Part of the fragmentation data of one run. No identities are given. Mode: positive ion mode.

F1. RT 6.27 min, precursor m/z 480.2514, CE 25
ProductMz = 90.977, 220.934, 282.905, 360.323, 379.805, 394.298, 411.275, 438.309, 439.283
Intensity = 15, 4, 6, 100, 6, 9, 4, 5, 40

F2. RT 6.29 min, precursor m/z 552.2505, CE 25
ProductMz = 90.977, 214.917, 232.928, 250.938, 255.944, 440.206, 496.271, 506.245, 524.256, 552.246
Intensity = 5, 26, 100, 59, 14, 6, 14, 10, 81, 7

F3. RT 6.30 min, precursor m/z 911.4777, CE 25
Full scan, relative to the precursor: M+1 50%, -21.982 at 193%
ProductMz = 509.203, 911.479
Intensity = 100, 44

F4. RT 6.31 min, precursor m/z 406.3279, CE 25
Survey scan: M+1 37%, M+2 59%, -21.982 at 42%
ProductMz = 80.948, 90.977, 220.934, 360.323, 378.321, 396.331, 406.325
Intensity = 4, 10, 4, 76, 14, 17, 100

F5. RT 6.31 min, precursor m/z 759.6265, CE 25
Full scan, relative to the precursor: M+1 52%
ProductMz = 184.073, 376.288, 394.299, 422.293, 463.319
Intensity = 25, 7, 24, 100, 6

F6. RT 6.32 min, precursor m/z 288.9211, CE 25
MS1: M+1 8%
ProductMz = 90.977, 220.934
Intensity = 100, 58

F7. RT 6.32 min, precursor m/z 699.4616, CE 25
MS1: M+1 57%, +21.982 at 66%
ProductMz = 183.091, 184.073, 211.086, 227.154, 253.133, 361.325, 429.325, 437.232, 563.159
Intensity = 46, 27, 100, 10, 43, 6, 8, 4, 5

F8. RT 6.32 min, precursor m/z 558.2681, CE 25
ProductMz = 80.948, 90.977, 156.138, 220.934, 256.261, 257.110, 284.097, 360.322, 457.284, 513.350
Intensity = 4, 86, 8, 100, 5, 12, 10, 38, 9, 7

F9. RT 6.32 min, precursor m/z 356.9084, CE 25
ProductMz = 90.977, 158.963, 220.934, 288.921
Intensity = 57, 5, 100, 43

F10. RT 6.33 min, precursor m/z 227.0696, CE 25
ProductMz = 84.960, 90.977, 125.986, 143.996, 158.964, 163.027
Intensity = 17, 100, 9, 12, 17, 5

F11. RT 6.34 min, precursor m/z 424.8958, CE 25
ProductMz = 90.977, 95.086, 158.964, 220.934, 288.921
Intensity = 57, 5, 4, 100, 70

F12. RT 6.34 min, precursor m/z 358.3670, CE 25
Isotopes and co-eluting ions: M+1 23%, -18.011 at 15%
ProductMz = 80.948, 90.977, 95.085, 164.921, 168.963, 220.934, 221.937, 298.878, 330.893, 358.367
Intensity = 1, 4, 1, 1, 1, 2, 1, 3, 1, 100

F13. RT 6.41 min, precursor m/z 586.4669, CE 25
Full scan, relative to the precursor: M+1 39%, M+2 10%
ProductMz = 284.294, 586.466
Intensity = 32, 100

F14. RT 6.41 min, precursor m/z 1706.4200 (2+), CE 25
ProductMz = 213.983, 251.151, 324.141, 437.229, 550.313, 591.290, 600.348, 621.349, 899.517, 915.472
Intensity = 51, 45, 42, 100, 43, 46, 67, 48, 41, 38

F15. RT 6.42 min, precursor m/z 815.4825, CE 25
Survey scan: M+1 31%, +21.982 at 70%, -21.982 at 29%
ProductMz = 120.966, 184.073, 311.257, 385.274, 407.257, 413.204, 431.216, 487.221, 505.231, 815.475
Intensity = 10, 67, 17, 11, 11, 8, 92, 13, 100, 39

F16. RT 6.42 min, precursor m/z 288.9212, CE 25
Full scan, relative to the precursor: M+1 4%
ProductMz = 90.977, 220.934
Intensity = 100, 59

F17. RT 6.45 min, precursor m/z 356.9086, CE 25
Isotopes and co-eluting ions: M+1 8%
ProductMz = 90.977, 220.934, 288.921
Intensity = 58, 100, 46

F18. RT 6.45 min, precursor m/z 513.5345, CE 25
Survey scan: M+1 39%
ProductMz = 256.263, 284.294, 513.534
Intensity = 100, 99, 46

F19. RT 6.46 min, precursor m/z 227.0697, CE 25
ProductMz = 84.960, 90.977, 125.986, 143.997, 158.964
Intensity = 14, 100, 7, 11, 17

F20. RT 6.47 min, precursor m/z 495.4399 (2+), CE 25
ProductMz = 81.070, 85.102, 95.086, 109.101, 183.175, 318.793, 336.803, 383.140, 439.203, 495.440
Intensity = 6, 9, 14, 11, 11, 6, 8, 13, 29, 100

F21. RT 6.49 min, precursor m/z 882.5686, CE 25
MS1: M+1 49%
ProductMz = 86.097, 184.073, 222.088, 882.574
Intensity = 4, 100, 7, 5

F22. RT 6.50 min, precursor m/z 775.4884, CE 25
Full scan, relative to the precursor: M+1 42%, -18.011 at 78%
ProductMz = 184.073, 185.077, 293.226, 311.260, 385.273, 493.232, 757.475
Intensity = 100, 14, 9, 62, 15, 6, 5

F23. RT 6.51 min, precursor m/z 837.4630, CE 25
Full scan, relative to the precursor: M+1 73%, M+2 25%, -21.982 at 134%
ProductMz = 184.073, 435.187, 509.203, 837.463
Intensity = 9, 74, 87, 100

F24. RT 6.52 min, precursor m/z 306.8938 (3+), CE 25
ProductMz = 90.977, 158.964, 216.899, 238.907, 260.889, 289.179
Intensity = 100, 8, 7, 19, 8, 8

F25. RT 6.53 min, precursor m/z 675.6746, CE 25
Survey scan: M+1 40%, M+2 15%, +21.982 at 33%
ProductMz = 163.111, 184.073, 185.076, 186.077, 303.303, 321.312, 338.341
Intensity = 4, 100, 27, 11, 4, 6, 23

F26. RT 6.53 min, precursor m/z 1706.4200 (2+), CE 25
ProductMz = 320.159, 324.146, 437.229, 550.309, 600.349, 609.298, 621.345, 663.388, 734.429, 786.428
Intensity = 35, 50, 100, 38, 58, 39, 43, 51, 49, 36

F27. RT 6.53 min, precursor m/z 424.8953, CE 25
ProductMz = 90.977, 158.964, 220.934, 288.921
Intensity = 56, 4, 100, 77

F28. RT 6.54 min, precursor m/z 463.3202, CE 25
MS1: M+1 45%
ProductMz = 80.948, 90.977, 128.953, 376.288, 394.299, 422.293, 463.320
Intensity = 4, 6, 5, 17, 42, 100, 6

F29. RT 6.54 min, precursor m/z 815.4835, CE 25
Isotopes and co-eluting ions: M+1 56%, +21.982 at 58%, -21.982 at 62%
ProductMz = 176.992, 184.073, 311.257, 385.274, 413.204, 431.215, 487.222, 505.231, 797.471, 815.480
Intensity = 8, 32, 24, 9, 14, 67, 23, 83, 10, 100

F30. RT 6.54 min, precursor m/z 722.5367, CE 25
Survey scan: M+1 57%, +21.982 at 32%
ProductMz = 184.073, 722.542
Intensity = 100, 7

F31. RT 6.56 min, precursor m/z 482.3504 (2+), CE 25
ProductMz = 90.977, 133.086, 256.263, 278.894, 283.175, 288.921, 363.789, 381.799, 422.293, 441.296
Intensity = 16, 16, 100, 24, 31, 38, 21, 29, 45, 40

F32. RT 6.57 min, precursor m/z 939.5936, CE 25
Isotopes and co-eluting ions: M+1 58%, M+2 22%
ProductMz = 661.405, 939.592
Intensity = 1, 100

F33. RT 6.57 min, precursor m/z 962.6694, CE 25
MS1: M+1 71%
ProductMz = 415.174, 471.238, 527.299, 563.226, 581.237, 619.291, 637.297, 675.353, 731.409, 962.669
Intensity = 30, 30, 42, 11, 20, 11, 15, 14, 14, 100

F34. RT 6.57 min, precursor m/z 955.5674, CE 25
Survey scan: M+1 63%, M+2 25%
ProductMz = 955.566
Intensity = 100

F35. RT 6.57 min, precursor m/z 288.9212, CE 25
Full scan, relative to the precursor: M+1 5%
ProductMz = 90.977, 220.934
Intensity = 100, 59

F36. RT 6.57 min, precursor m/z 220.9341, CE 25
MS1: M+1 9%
ProductMz = 90.977
Intensity = 100

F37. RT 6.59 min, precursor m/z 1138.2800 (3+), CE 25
ProductMz = 86.097, 104.107, 208.798, 214.173, 237.122, 436.001, 538.758, 916.475, 940.596, 1978.012
Intensity = 83, 43, 34, 100, 49, 41, 34, 35, 47, 35

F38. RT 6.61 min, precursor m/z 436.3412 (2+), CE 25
ProductMz = 80.948, 90.977, 149.023, 167.034, 195.123, 220.934, 264.268, 282.906, 288.921, 350.893
Intensity = 13, 62, 42, 16, 9, 100, 9, 14, 89, 17

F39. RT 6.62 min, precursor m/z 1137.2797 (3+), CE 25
ProductMz = 86.097, 90.977, 104.107, 237.123, 320.161, 324.147, 437.226, 550.306, 609.297, 939.595
Intensity = 100, 29, 40, 38, 29, 30, 37, 37, 39, 45

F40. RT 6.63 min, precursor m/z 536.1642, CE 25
ProductMz = 90.977, 104.107, 125.000, 167.055, 184.073, 262.922, 299.061, 330.842, 415.036
Intensity = 7, 100, 4, 7, 25, 4, 35, 7, 8

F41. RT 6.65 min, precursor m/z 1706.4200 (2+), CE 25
ProductMz = 223.155, 251.150, 324.145, 437.233, 550.311, 591.289, 600.347, 609.301, 621.345, 734.427
Intensity = 47, 62, 62, 100, 75, 52, 60, 58, 67, 54

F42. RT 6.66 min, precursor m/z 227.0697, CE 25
ProductMz = 84.960, 90.977, 125.986, 143.997, 158.964
Intensity = 13, 100, 7, 10, 16

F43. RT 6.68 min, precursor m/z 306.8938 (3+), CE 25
ProductMz = 90.977, 158.964, 216.899, 238.907, 260.887, 289.179
Intensity = 100, 9, 8, 19, 7, 8

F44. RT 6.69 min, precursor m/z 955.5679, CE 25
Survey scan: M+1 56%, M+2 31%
ProductMz = 955.567
Intensity = 100

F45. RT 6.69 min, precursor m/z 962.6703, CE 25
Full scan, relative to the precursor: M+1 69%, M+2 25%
ProductMz = 216.842, 415.172, 471.237, 527.295, 581.235, 583.357, 619.289, 637.297, 675.354, 962.672
Intensity = 14, 36, 29, 38, 22, 10, 22, 19, 11, 100

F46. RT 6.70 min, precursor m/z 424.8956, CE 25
ProductMz = 90.977, 220.934, 288.921
Intensity = 56, 100, 76

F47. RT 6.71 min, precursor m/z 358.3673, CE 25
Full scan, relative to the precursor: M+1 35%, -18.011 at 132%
ProductMz = 80.948, 90.977, 168.963, 220.934, 221.936, 289.924, 298.876, 339.903, 340.356, 358.367
Intensity = 1, 4, 1, 2, 1, 1, 2, 1, 1, 100

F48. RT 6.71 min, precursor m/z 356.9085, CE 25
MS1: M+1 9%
ProductMz = 90.977, 158.964, 220.934, 288.921
Intensity = 59, 4, 100, 47

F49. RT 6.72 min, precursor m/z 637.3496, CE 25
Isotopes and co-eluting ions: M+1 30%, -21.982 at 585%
ProductMz = 90.977, 126.966, 146.982, 171.017, 218.054, 288.920, 489.260, 507.318, 513.448, 637.348
Intensity = 3, 1, 2, 2, 1, 2, 4, 3, 4, 100

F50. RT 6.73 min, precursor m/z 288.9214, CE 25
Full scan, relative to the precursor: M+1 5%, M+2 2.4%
ProductMz = 90.977, 220.934
Intensity = 100, 58

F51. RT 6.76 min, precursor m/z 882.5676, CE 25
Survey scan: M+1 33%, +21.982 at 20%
ProductMz = 86.097, 184.073, 222.089
Intensity = 5, 100, 9

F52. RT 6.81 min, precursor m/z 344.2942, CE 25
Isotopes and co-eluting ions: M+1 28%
ProductMz = 344.294
Intensity = 100

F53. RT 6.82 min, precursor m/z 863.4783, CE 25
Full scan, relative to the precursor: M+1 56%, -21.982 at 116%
ProductMz = 184.073, 214.814, 461.203, 509.203, 863.479
Intensity = 5, 4, 61, 83, 100

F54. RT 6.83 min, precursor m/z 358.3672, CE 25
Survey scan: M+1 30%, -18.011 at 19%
ProductMz = 80.948, 90.977, 161.019, 168.963, 215.239, 220.933, 221.937, 289.925, 298.877, 358.367
Intensity = 1, 3, 1, 1, 1, 2, 1, 1, 2, 100

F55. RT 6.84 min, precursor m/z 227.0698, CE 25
ProductMz = 84.960, 90.977, 125.986, 143.996, 158.964
Intensity = 15, 100, 7, 12, 16

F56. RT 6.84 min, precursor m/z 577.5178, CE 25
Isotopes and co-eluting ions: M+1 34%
ProductMz = 81.070, 83.086, 85.101, 95.086, 97.101, 109.101, 239.236, 265.251, 366.342, 577.515
Intensity = 14, 14, 8, 22, 9, 13, 8, 10, 8, 100

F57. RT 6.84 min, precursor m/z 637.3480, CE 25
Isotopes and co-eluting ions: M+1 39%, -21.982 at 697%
ProductMz = 90.977, 100.919, 184.073, 189.116, 288.921, 489.258, 489.474, 507.320, 513.446, 637.348
Intensity = 2, 1, 2, 1, 1, 4, 1, 2, 1, 100

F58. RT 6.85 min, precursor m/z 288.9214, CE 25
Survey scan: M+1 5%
ProductMz = 90.977, 220.934
Intensity = 100, 59

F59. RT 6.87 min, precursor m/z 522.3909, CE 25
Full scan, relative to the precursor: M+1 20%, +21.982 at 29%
ProductMz = 90.977, 95.086, 155.010, 184.073, 350.377, 368.388, 448.354, 504.380, 522.389
Intensity = 8, 4, 5, 10, 100, 59, 11, 41, 56

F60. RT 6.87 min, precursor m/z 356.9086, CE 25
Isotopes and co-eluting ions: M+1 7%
ProductMz = 90.977, 220.934, 288.921
Intensity = 60, 100, 46

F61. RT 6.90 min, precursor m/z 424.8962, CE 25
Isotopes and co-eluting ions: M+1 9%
ProductMz = 90.977, 95.086, 220.934, 288.921
Intensity = 54, 4, 100, 69

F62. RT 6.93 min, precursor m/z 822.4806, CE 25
ProductMz = 86.097, 184.073, 804.554, 822.475
Intensity = 5, 100, 7, 25

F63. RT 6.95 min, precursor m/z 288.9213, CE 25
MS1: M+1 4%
ProductMz = 90.977, 220.934
Intensity = 100, 57

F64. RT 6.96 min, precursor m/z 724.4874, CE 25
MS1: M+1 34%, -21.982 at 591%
ProductMz = 86.097, 146.982, 184.073, 519.440, 541.422, 665.414, 724.496
Intensity = 25, 77, 100, 24, 82, 51, 71

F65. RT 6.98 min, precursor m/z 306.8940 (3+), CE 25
ProductMz = 90.977, 158.964, 216.899, 238.907, 251.046, 260.889, 289.179
Intensity = 100, 8, 9, 22, 9, 9, 7

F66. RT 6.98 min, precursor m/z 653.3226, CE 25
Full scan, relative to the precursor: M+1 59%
ProductMz = 90.977, 119.086, 122.901, 213.877, 226.951, 307.911, 312.353, 433.234, 618.138, 653.322
Intensity = 36, 19, 12, 33, 18, 14, 13, 12, 15, 100

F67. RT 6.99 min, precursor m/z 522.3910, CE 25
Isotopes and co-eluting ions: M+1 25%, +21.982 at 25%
ProductMz = 90.977, 155.010, 184.073, 350.377, 368.388, 448.353, 454.850, 504.379, 504.507, 522.389
Intensity = 12, 7, 14, 100, 58, 7, 5, 40, 6, 59

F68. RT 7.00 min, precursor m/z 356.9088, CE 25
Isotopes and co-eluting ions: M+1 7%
ProductMz = 90.977, 220.934, 288.921
Intensity = 60, 100, 44

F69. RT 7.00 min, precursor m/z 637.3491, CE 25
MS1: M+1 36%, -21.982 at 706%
ProductMz = 89.007, 90.977, 184.072, 190.857, 213.921, 288.924, 489.260, 507.320, 525.175, 637.349
Intensity = 1, 1, 1, 1, 1, 1, 4, 1, 1, 100

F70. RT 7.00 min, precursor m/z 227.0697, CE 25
ProductMz = 84.960, 90.977, 125.986, 143.997, 158.964
Intensity = 16, 100, 7, 12, 18

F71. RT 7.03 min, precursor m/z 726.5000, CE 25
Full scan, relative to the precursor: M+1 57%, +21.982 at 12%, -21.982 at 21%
ProductMz = 184.073, 726.504
Intensity = 100, 6

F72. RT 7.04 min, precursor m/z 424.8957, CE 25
ProductMz = 90.977, 158.964, 220.934, 288.921
Intensity = 53, 4, 100, 73

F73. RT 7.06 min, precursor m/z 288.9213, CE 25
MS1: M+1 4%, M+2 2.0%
ProductMz = 90.977, 220.934
Intensity = 100, 59

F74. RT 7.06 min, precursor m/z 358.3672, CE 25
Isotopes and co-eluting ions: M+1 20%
ProductMz = 80.948, 90.977, 161.018, 164.920, 170.958, 220.934, 221.937, 298.876, 340.356, 358.367
Intensity = 1, 4, 1, 1, 1, 2, 1, 2, 1, 100

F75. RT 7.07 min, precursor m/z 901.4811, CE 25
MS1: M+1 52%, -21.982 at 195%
ProductMz = 286.989, 901.478
Intensity = 100, 73

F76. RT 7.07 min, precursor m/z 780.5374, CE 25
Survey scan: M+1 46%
ProductMz = 86.097, 184.073
Intensity = 6, 100

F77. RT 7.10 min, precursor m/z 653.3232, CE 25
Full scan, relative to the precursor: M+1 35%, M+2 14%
ProductMz = 80.948, 90.977, 119.085, 184.074, 214.112, 263.256, 500.700, 653.323
Intensity = 13, 30, 14, 20, 38, 22, 14, 100

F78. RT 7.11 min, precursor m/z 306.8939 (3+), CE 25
ProductMz = 90.977, 158.964, 216.899, 238.906, 260.889, 289.177
Intensity = 100, 8, 8, 22, 8, 9

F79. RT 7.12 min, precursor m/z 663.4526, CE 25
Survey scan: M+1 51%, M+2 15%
ProductMz = 184.073, 185.076, 186.077, 439.202, 495.265, 551.327, 607.389, 663.452
Intensity = 41, 13, 6, 20, 100, 74, 47, 13

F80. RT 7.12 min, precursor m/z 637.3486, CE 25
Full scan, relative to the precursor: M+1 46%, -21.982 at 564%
ProductMz = 82.944, 90.977, 184.073, 185.076, 214.251, 288.924, 301.814, 427.426, 489.261, 637.349
Intensity = 1, 1, 7, 1, 2, 1, 1, 1, 4, 100

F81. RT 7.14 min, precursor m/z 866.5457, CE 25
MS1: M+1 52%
ProductMz = 86.097, 146.981, 184.073, 615.495, 739.487, 798.562
Intensity = 14, 14, 27, 100, 54, 84

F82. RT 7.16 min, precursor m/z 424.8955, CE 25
ProductMz = 90.977, 220.934, 288.921
Intensity = 54, 100, 73

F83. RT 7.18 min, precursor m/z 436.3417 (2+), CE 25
ProductMz = 80.948, 90.977, 149.023, 167.033, 214.667, 220.934, 282.905, 288.921, 325.874, 350.892
Intensity = 9, 58, 49, 21, 11, 100, 15, 74, 11, 20

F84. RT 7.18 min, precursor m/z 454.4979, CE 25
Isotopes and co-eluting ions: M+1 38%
ProductMz = 80.948, 90.977, 95.086, 116.860, 151.152, 238.907, 301.141, 413.265, 443.801, 454.497
Intensity = 2, 4, 2, 1, 1, 1, 1, 7, 1, 100

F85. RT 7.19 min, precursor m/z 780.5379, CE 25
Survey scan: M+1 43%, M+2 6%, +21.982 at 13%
ProductMz = 86.097, 184.073, 222.088
Intensity = 5, 100, 7

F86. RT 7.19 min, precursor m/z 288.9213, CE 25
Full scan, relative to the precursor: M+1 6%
ProductMz = 90.977, 220.934
Intensity = 100, 58

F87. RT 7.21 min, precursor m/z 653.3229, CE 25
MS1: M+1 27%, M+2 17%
ProductMz = 80.948, 83.937, 90.977, 119.085, 160.881, 163.826, 184.073, 288.922, 653.324
Intensity = 27, 18, 36, 25, 20, 21, 83, 30, 100

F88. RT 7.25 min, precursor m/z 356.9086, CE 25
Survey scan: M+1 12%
ProductMz = 90.977, 220.934, 288.921
Intensity = 60, 100, 48

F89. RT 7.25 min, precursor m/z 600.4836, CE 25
ProductMz = 133.086, 256.263, 283.263, 300.289, 538.519, 540.425, 600.476
Intensity = 3, 76, 4, 52, 27, 9, 100

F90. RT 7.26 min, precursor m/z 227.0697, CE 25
ProductMz = 84.960, 90.977, 125.986, 143.997, 158.964
Intensity = 16, 100, 7, 12, 17

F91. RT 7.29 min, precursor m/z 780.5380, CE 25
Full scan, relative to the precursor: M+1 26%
ProductMz = 86.097, 184.073, 222.089
Intensity = 4, 100, 6

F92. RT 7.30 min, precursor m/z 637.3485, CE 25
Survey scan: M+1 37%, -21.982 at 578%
ProductMz = 184.073, 185.077, 489.260, 637.350
Intensity = 96, 19, 5, 100

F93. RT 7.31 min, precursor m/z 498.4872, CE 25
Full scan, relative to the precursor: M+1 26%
ProductMz = 90.977, 158.964, 226.950, 242.247, 256.263, 269.247, 274.273, 283.263, 362.866, 498.487
Intensity = 2, 2, 2, 7, 26, 20, 1, 5, 1, 100

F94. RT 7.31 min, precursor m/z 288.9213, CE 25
ProductMz = 90.977, 220.934
Intensity = 100, 63

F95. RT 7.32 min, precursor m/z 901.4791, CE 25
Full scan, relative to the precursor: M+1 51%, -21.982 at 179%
ProductMz = 286.990, 901.476
Intensity = 100, 69

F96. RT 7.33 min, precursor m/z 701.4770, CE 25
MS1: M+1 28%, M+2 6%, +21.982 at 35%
ProductMz = 183.091, 184.073, 211.086, 227.154, 253.133, 431.341, 437.233
Intensity = 42, 15, 100, 9, 42, 7, 4

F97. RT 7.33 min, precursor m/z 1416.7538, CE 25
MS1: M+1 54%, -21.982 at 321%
ProductMz = 336.066, 760.530, 900.597, 922.575, 1103.679, 1195.668, 1398.744, 1416.754
Intensity = 31, 5, 7, 11, 100, 9, 10, 36

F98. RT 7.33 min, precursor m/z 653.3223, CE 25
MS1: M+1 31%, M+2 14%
ProductMz = 82.021, 90.977, 119.086, 380.328, 468.961, 482.585, 653.321
Intensity = 28, 39, 61, 25, 26, 25, 100

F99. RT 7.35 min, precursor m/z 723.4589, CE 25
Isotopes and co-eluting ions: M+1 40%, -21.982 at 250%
ProductMz = 184.073, 293.125, 376.167, 377.174, 419.222, 431.341, 723.458
Intensity = 5, 17, 13, 7, 74, 16, 100

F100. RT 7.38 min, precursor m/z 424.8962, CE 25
ProductMz = 90.977, 220.934, 288.921
Intensity = 55, 100, 77

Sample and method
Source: Homo sapiens
MS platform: ABI Sciex 6600 TripleTOF
Sample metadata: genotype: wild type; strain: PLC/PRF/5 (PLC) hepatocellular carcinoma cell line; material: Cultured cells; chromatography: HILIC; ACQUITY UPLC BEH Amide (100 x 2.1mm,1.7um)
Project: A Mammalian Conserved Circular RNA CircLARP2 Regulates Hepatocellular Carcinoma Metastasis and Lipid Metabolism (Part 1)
